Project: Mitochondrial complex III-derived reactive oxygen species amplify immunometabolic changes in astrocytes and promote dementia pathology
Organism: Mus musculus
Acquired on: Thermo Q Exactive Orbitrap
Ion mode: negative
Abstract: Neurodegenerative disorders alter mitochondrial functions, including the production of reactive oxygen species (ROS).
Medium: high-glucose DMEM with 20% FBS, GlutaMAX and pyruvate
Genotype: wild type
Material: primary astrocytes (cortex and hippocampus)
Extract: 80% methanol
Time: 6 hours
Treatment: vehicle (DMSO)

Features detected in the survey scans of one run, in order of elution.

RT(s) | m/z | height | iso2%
120 | 259.095 | 7.2e4 | -
120 | 241.120 | 5.8e4 | -
122 | 267.233 | 3.0e5 | -
122 | 251.201 | 2.1e5 | -
122 | 249.186 | 2.0e5 | -
122 | 761.581 | 1.2e5 | -
122 | 447.134 | 8.3e4 | -
122 | 98.044 | 4.6e4 | -
122 | 163.015 | 4.5e4 | -
123 | 297.243 | 3.0e5 | -
123 | 269.212 | 2.8e5 | -
123 | 277.144 | 1.5e5 | -
123 | 195.139 | 1.2e5 | -
123 | 353.048 | 8.7e4 | -
123 | 528.272 | 6.9e4 | -
124 | 225.186 | 1.4e5 | -
125 | 233.046 | 4.8e5 | -
125 | 103.015 | 2.1e5 | -
125 | 299.259 | 1.6e5 | -
125 | 339.181 | 1.2e5 | -
125 | 144.041 | 7.4e4 | -
125 | 225.062 | 5.4e4 | -
125 | 141.056 | 4.7e4 | -
125 | 171.041 | 4.5e4 | -
125 | 255.196 | 4.5e4 | -
125 | 88.988 | 4.3e4 | -
125 | 127.076 | 4.2e4 | -
127 | 582.377 | 4.5e5 | -
127 | 213.186 | 2.5e5 | -
127 | 215.038 | 5.3e4 | -
127 | 295.227 | 5.3e4 | -
127 | 270.215 | 4.7e4 | -
127 | 262.093 | 4.0e4 | -
127 | 239.140 | 3.7e4 | -
127 | 183.041 | 3.7e4 | -
128 | 131.036 | 2.2e5 | -
128 | 293.175 | 1.7e5 | -
128 | 113.061 | 4.8e4 | -
128 | 136.015 | 4.7e4 | -
128 | 299.201 | 3.8e4 | -
